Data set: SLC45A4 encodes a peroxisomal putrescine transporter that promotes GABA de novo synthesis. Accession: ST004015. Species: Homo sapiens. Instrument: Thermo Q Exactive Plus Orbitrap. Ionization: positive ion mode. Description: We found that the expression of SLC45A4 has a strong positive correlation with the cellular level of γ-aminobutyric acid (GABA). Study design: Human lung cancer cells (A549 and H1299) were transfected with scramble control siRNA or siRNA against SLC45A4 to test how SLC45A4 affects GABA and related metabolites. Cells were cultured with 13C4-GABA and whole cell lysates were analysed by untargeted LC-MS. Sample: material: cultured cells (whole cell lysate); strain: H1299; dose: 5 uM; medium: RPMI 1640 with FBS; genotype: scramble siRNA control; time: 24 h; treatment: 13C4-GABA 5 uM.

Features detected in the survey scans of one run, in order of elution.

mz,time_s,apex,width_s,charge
364.963,344,3.7e4,11,-
248.017,344,3.3e4,9,-
265.016,344,1.0e5,10,-
288.983,344,4.7e4,7,-
330.009,345,1.7e5,7,-
251.036,345,1.6e5,7,-
219.097,345,1.1e5,9,-
413.997,345,6.5e4,6,-
362.984,345,6.5e4,12,-
314.032,345,5.3e4,8,-
253.066,345,9.2e4,12,-
334.037,345,6.9e4,8,-
204.226,345,3.3e4,9,-
148.004,345,2.7e5,10,-
229.994,345,6.4e4,13,-
108.012,345,4.2e4,7,-
207.027,345,4.1e4,25,-
269.044,346,2.0e5,12,-
345.946,346,3.4e4,8,-
288.038,346,3.3e4,6,-
127.123,346,4.2e4,33,-
245.971,346,1.4e5,12,-
205.998,346,5.3e4,35,-
249.038,346,5.1e4,14,-
189.018,347,1.1e5,13,-
286.998,347,7.2e4,12,-
291.026,347,3.5e4,11,-
92.071,347,7.5e4,30,-
347.006,347,7.0e4,12,-
275.072,347,3.2e4,9,-
74.061,348,7.3e4,50,-
175.985,348,4.1e4,37,-
142.035,348,2.5e5,41,-
183.061,348,1.6e5,36,-
84.045,348,5.9e4,262,-
304.996,348,4.1e4,11,-
141.065,348,3.4e4,32,-
176.996,349,1.1e5,39,-
156.149,349,3.3e4,20,-
387.983,350,4.3e4,14,-
